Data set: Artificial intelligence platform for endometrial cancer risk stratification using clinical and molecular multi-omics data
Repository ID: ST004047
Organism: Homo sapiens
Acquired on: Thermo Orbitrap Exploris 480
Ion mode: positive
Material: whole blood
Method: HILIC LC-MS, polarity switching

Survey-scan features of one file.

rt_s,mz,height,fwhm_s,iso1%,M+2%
34,396.332,2.6e6,3,-,-
34,295.118,2.5e6,3,-,-
34,397.201,2.1e6,3,-,-
34,370.331,2.1e6,3,-,-
34,264.196,1.8e6,3,-,-
34,190.126,1.3e6,3,-,-
34,502.374,1.1e6,3,-,-
34,445.292,7.4e5,3,-,-
34,158.096,6.6e5,3,-,-
34,493.473,6.4e5,3,-,-
34,436.248,5.5e5,3,-,-
35,510.436,4.2e6,3,-,-
35,524.452,3.2e6,3,-,-
35,464.282,2.3e6,3,-,-
35,530.192,2.1e6,3,32,-
35,379.305,1.6e6,3,-,-
35,279.093,1.3e6,3,-,-
35,268.228,1.3e6,3,-,-
35,226.217,1.1e6,9,-,-
35,299.139,8.4e5,4,-,-
35,177.112,8.2e5,5,-,-
35,242.212,6.7e5,6,-,-
35,419.276,5.0e6,3,30,-
35,283.238,3.7e6,3,-,-
35,89.071,3.5e6,3,-,-
35,283.175,3.3e6,3,-,-
35,417.336,3.3e6,3,-,-
35,481.472,3.2e6,3,30,-
35,473.344,2.7e6,3,33,-
35,244.227,2.0e6,4,-,-
35,372.347,2.0e6,3,-,-
35,429.190,1.9e6,3,-,-
35,437.347,1.8e6,2,-,-
35,423.331,1.3e6,3,-,-
35,72.044,1.2e6,4,-,-
35,477.477,1.1e6,3,-,-
35,368.302,5.7e5,4,-,-
36,523.420,5.9e6,3,30,-
36,554.462,5.4e6,3,-,-
36,440.358,4.7e6,3,-,-
36,238.180,4.0e6,3,-,-
36,122.096,3.7e6,3,-,-
36,568.477,2.7e6,2,-,-
36,321.134,2.5e6,3,-,-
36,546.400,2.2e6,3,-,-
36,547.219,1.7e6,3,-,-
36,387.146,1.6e6,3,-,-
36,183.174,1.4e6,7,-,-
36,352.307,1.4e6,4,-,-
36,271.064,1.3e6,3,-,-
36,449.446,1.2e6,3,-,-
36,474.248,9.7e5,3,-,-
37,509.404,4.8e6,3,40,-
37,453.441,2.8e6,3,-,-
37,533.344,2.7e6,3,-,-
37,160.076,2.6e6,3,-,-
37,299.070,2.6e6,3,-,-
37,439.425,2.2e6,3,-,-
37,327.201,2.0e6,3,-,-
37,517.370,1.8e6,3,-,-
37,219.113,1.8e6,3,-,-
37,264.047,1.2e6,3,-,-
37,471.379,1.1e6,3,-,-
37,298.028,8.6e5,5,-,-
37,598.489,5.6e6,3,40,-
37,567.446,3.7e6,3,-,-
37,590.426,3.2e6,3,-,-
37,251.186,2.4e6,3,-,-
37,612.504,2.0e6,3,-,-
37,434.373,1.8e6,3,-,-
37,94.065,1.4e6,3,-,-
37,279.077,1.2e6,5,-,-
37,335.123,1.1e6,6,-,-
37,465.405,1.1e6,3,-,-
38,166.050,4.1e6,5,-,-
38,553.430,3.6e6,3,-,-
38,247.054,3.3e6,4,-,-
38,136.076,1.9e6,3,-,-
38,371.227,1.6e6,3,-,-
38,227.176,1.2e6,3,-,-
38,157.133,1.2e6,3,-,-
38,269.129,1.2e6,5,-,-
38,80.050,9.7e5,9,-,-
39,363.213,4.7e6,3,-,-
39,180.175,4.4e6,3,-,-
39,577.371,3.8e6,3,-,-
39,362.269,3.6e6,3,-,-
39,420.346,3.2e6,3,-,-
39,561.397,2.3e6,3,-,-
39,611.473,2.1e6,3,38,-
39,403.321,2.0e6,3,-,-
39,656.529,1.9e6,3,-,-
39,182.117,1.4e6,3,-,-
39,385.310,1.4e6,3,-,-
39,364.284,1.3e6,5,-,-
39,205.097,1.2e6,7,-,-
39,344.316,1.1e6,3,-,-
39,162.055,1.1e6,4,-,-
39,613.290,7.0e5,4,-,-
39,187.086,6.5e5,6,-,-
39,194.117,6.1e5,5,-,-
39,210.185,5.9e6,15,-,-
39,620.525,3.7e6,2,-,-
39,634.453,3.4e6,3,-,-
39,303.232,3.3e6,7,21,-
39,409.342,2.8e6,3,-,-
39,699.528,2.5e6,4,-,-
39,415.357,2.0e6,4,-,-
39,597.457,2.0e6,2,54,-
39,316.321,1.9e6,3,-,-
39,417.372,1.8e6,5,-,-
39,133.065,1.6e6,5,-,-
39,331.129,1.4e6,3,-,-
39,386.326,1.4e6,5,-,-
39,366.300,1.2e6,5,-,-
39,416.361,1.0e6,5,-,-
39,279.123,9.7e5,3,-,-
39,334.310,9.1e5,5,-,-
39,415.252,6.9e5,3,-,-
39,134.071,6.5e5,5,-,-
40,288.290,5.5e6,3,-,-
40,686.540,5.5e6,3,36,-
40,450.369,5.2e6,3,19,-
40,203.081,5.0e6,3,-,-
40,621.397,5.0e6,3,-,-
40,316.284,5.0e6,3,23,-
40,95.086,4.9e6,5,-,-
40,476.264,4.8e6,3,35,-
40,618.509,4.5e6,3,45,-
40,297.133,4.3e6,3,-,-
40,199.169,3.6e6,3,-,-
40,198.149,3.2e6,4,-,-
40,605.424,3.1e6,3,-,-
40,221.092,2.8e6,5,-,-
40,354.264,2.3e6,3,-,-
40,433.367,2.2e6,5,-,-
40,308.222,2.2e6,3,-,-
40,500.378,1.6e6,2,-,-
40,453.336,1.4e6,3,-,-
40,634.504,1.4e6,5,-,-
40,229.191,1.3e6,3,-,-
40,302.139,1.3e6,3,-,-
40,188.071,1.2e6,5,-,-
40,153.127,9.4e5,5,-,-
40,114.066,9.3e5,5,-,-
40,301.216,8.8e5,7,-,-
40,139.112,8.3e5,6,-,-
40,453.188,8.2e5,3,-,-
40,285.220,7.7e5,6,-,-
40,187.148,6.2e5,9,-,-
40,335.221,5.9e5,5,-,-
41,572.436,5.8e6,3,26,-
41,678.478,3.6e6,3,-,-
41,271.238,3.5e6,3,-,-
41,169.133,1.6e6,6,-,-
41,679.441,1.5e6,3,-,-
41,147.055,1.2e6,6,-,-
41,441.336,1.1e6,7,-,-
41,99.055,9.2e5,9,-,-
41,180.138,9.1e5,3,-,-
41,137.071,5.0e6,4,-,-
41,665.423,5.0e6,3,-,-
41,130.065,4.7e6,5,-,-
41,71.611,4.5e6,2,-,-
41,381.311,3.0e6,3,-,-
41,312.253,2.9e6,3,-,-
41,436.353,1.9e6,3,-,-
41,370.257,1.6e6,3,-,-
41,196.169,1.6e6,3,-,-
41,88.076,1.6e6,4,-,-
41,255.113,1.5e6,6,-,-
41,361.273,1.4e6,5,-,-
41,136.062,1.3e6,7,-,-
41,413.341,1.3e6,8,-,-
41,385.273,1.2e6,3,-,-
41,334.237,1.0e6,3,-,-
41,145.076,8.8e5,4,-,-
41,407.352,8.8e5,9,-,-
41,169.076,8.5e5,3,-,-
41,211.144,7.0e5,3,-,-
41,122.081,5.2e5,8,-,-
42,191.081,6.2e6,4,-,-
42,433.331,5.5e6,3,27,-
42,100.076,4.5e6,4,-,-
42,146.060,3.6e6,4,-,-
42,421.367,3.1e6,5,34,-
42,419.351,2.7e6,7,-,-
42,437.398,2.7e6,4,36,-
42,240.196,2.0e6,3,-,-
42,173.071,1.9e6,5,-,-
42,599.503,1.8e6,4,-,-
42,310.201,1.7e6,4,-,-
42,435.383,1.6e6,7,-,-
42,86.060,1.5e6,4,-,-
42,409.367,9.7e5,3,-,-
42,220.108,8.1e5,5,-,-
42,625.516,7.3e5,3,-,-
43,671.496,6.0e6,4,-,-
43,306.279,3.7e6,3,-,-
43,282.279,2.7e6,5,-,-
43,623.503,2.3e6,3,-,-
43,691.527,1.9e6,4,-,-
43,397.309,1.3e6,4,-,-
43,134.063,1.1e6,3,-,-
43,774.593,6.0e6,2,-,-
43,766.531,5.2e6,3,-,-
43,660.488,5.1e6,3,-,-
43,407.389,4.5e6,3,-,-
43,423.383,4.3e6,3,27,-
43,122.071,4.1e6,3,-,-
43,415.321,2.9e6,4,-,-
43,427.321,1.8e6,4,-,-
43,108.056,1.7e6,3,-,-
43,349.274,1.4e6,4,-,-
43,376.129,1.2e6,3,-,-
43,525.466,6.5e5,3,-,-
44,114.091,5.9e6,3,-,-
44,364.130,3.7e6,3,-,-
44,543.477,3.1e6,3,-,-
44,199.144,2.0e6,3,-,-
44,293.248,1.1e6,3,-,-
44,367.298,1.0e6,3,-,-
44,95.060,9.7e5,4,-,-
44,515.482,6.8e5,3,-,-
44,420.354,5.0e5,3,-,-
45,581.239,5.4e6,4,-,-
45,704.516,4.1e6,4,-,-
45,419.314,1.6e6,4,-,-
45,315.195,1.3e6,3,-,-
45,579.498,6.2e6,4,-,-
46,816.588,5.5e6,3,-,-
46,639.447,5.4e6,4,97,-
46,595.422,5.3e6,3,-,-
46,617.936,4.0e6,5,-,-
46,746.603,1.9e6,5,-,-
47,796.581,5.5e6,2,-,-
47,855.572,5.2e6,3,80,-
47,84.509,5.0e6,5,-,-
47,734.563,4.5e6,2,-,-
47,84.621,3.4e6,2,-,-
47,822.536,2.1e6,3,-,-
49,688.520,7.8e5,5,-,-
49,228.196,7.1e5,7,-,-
50,233.079,1.3e6,5,-,-
50,240.181,1.2e6,2,-,-
50,137.046,7.4e5,9,-,-
50,286.144,6.9e5,4,-,-
50,640.451,5.6e5,3,-,-
50,226.180,5.5e5,5,-,-
51,89.060,4.1e6,3,-,-
51,547.218,3.3e6,6,34,-
51,824.555,8.4e5,6,-,-
51,415.211,6.3e5,5,-,-
51,864.627,4.8e5,6,-,-
51,255.207,4.6e5,3,-,-
51,382.440,7.0e5,10,-,-
52,133.086,3.2e6,14,-,-
52,261.131,3.1e6,15,-,-
52,240.152,1.4e6,15,-,-
52,79.021,1.0e6,8,-,-
52,284.207,7.9e5,14,-,-
52,335.200,5.4e5,5,-,-
53,89.060,5.1e6,5,-,-
53,661.460,3.2e6,4,63,-
53,173.078,2.9e6,11,-,-
53,191.081,9.0e5,8,-,-
53,174.079,8.3e5,8,-,-
53,227.176,6.8e5,5,-,-
53,367.284,6.8e5,5,-,-
53,642.566,6.6e5,8,-,-
53,531.407,6.3e5,11,-,-
53,638.535,6.0e5,3,-,-
53,421.153,5.9e5,12,-,-
53,130.086,5.0e5,6,-,-
53,307.227,4.8e5,5,-,-
53,364.130,1.2e6,7,-,-
53,107.070,5.1e5,7,-,-
54,137.071,1.1e6,11,-,-
54,244.264,7.0e5,3,-,-
54,349.274,5.0e5,5,-,-
55,281.248,1.7e6,15,26,-
55,245.227,8.0e5,14,-,-
55,328.233,8.0e5,9,-,-
55,372.293,4.9e5,3,-,-
55,242.248,3.1e6,4,-,-
55,227.212,2.5e6,4,-,-
55,210.185,1.7e6,4,-,-
55,490.459,9.5e5,6,31,-
55,272.259,6.3e5,10,-,-
56,585.269,5.5e6,8,37,9
56,151.096,3.1e6,11,-,-
56,158.060,1.3e6,39,-,-
56,344.262,1.1e6,3,-,-
56,253.253,7.2e5,9,-,-
56,118.065,7.0e5,19,-,-
56,270.218,6.8e5,3,-,-
57,584.263,5.1e6,9,-,-
57,683.473,2.7e6,4,74,-
57,263.237,1.5e6,10,-,-
57,581.239,1.4e6,10,-,-
57,177.112,1.3e6,14,-,-
57,277.105,1.1e6,9,-,-
57,191.008,9.7e5,9,-,-
57,175.034,9.2e5,4,-,-
57,206.982,8.5e5,8,-,-
57,95.086,8.3e5,14,-,-
57,293.211,6.5e5,9,-,-
57,485.356,6.5e5,5,-,-
57,620.524,5.8e5,15,-,-
57,311.222,4.8e5,5,-,-
57,258.280,4.8e5,3,-,-
57,277.216,2.4e6,36,20,-
57,300.202,2.1e6,17,21,-
57,330.337,2.1e6,7,25,-
57,321.131,1.1e6,13,-,-
57,118.086,1.1e6,11,-,-
57,221.092,1.0e6,40,-,-
57,507.369,7.5e5,5,53,-
57,109.101,7.1e5,13,-,-
57,91.054,7.1e5,34,-,-
57,579.401,6.1e5,7,-,-
57,665.245,5.9e5,10,-,-
57,592.493,5.8e5,13,-,-
57,563.214,5.4e5,9,-,-
57,466.362,5.4e5,9,-,-
57,245.059,4.7e5,8,-,-
57,161.132,4.6e5,17,-,-
57,387.326,4.6e5,26,-,-
58,561.488,3.4e6,24,42,11
58,439.164,2.4e6,13,-,-
58,573.451,2.3e6,20,56,-
58,181.072,2.1e6,10,-,-
58,391.357,2.0e6,13,-,-
58,563.428,1.9e6,5,44,-
58,505.425,1.8e6,29,-,-
58,305.157,1.8e6,9,-,-
58,298.201,1.5e6,7,-,-
58,547.435,1.4e6,6,36,-
58,207.175,1.3e6,5,-,-
58,533.456,1.3e6,28,49,-
58,529.382,1.2e6,6,68,-
58,529.425,1.2e6,7,40,-
58,640.551,1.0e6,17,52,-
58,477.394,1.0e6,39,-,-
58,531.440,9.6e5,22,47,-
58,81.070,9.0e5,29,-,-
58,214.253,8.4e5,3,-,-
58,541.462,8.1e5,23,-,-
58,189.164,7.4e5,8,-,-
58,397.310,7.3e5,3,-,-
58,433.331,7.1e5,7,-,-
58,663.454,6.4e5,20,-,-
58,551.467,5.6e5,10,-,-
58,485.399,5.2e5,17,-,-
58,442.162,4.9e5,7,-,-
58,601.479,4.8e5,32,-,-
58,415.321,4.8e5,13,-,-
58,476.381,4.7e5,37,-,-
58,419.352,4.7e5,20,-,-
58,105.070,4.7e5,20,-,-
58,285.123,4.6e5,9,-,-
58,196.170,4.5e5,11,-,-
59,284.081,3.3e6,11,-,-
59,705.486,2.7e6,3,63,-
59,218.212,1.8e6,3,-,-
59,543.401,7.9e5,8,-,-
59,493.388,7.8e5,15,-,-
59,214.180,6.0e5,13,-,-
59,448.350,5.3e5,17,-,-
59,261.222,5.2e5,30,-,-
59,372.347,5.1e5,6,-,-
59,617.475,4.6e6,18,32,-
59,501.394,1.9e6,31,37,-
59,551.395,1.2e6,7,57,-
59,362.151,1.1e6,12,-,-
59,429.336,8.4e5,16,-,-
59,457.368,8.3e5,6,-,-
59,441.161,7.0e5,18,-,-
59,571.435,6.3e5,17,-,-
59,796.580,4.7e5,5,-,-
59,379.284,4.6e5,14,-,-
60,475.378,1.3e6,37,-,-
60,297.242,1.1e6,11,-,-
60,251.201,9.3e5,37,-,-
60,387.145,7.9e5,4,-,-
60,288.290,7.4e5,7,-,-
60,440.167,6.6e5,12,-,-
60,515.371,6.4e5,40,-,-
60,293.248,4.7e5,7,-,-
61,282.279,2.4e6,3,21,-
61,595.493,1.8e6,21,44,-
61,300.290,1.0e6,3,-,-
61,374.363,9.4e5,6,-,-
61,555.441,8.0e5,11,-,-
61,487.340,7.5e5,14,-,-
61,392.360,5.7e5,9,-,-
61,404.171,5.4e5,5,-,-
61,521.419,2.3e6,41,48,-
61,435.347,2.2e6,19,33,-
61,573.408,1.3e6,7,80,-
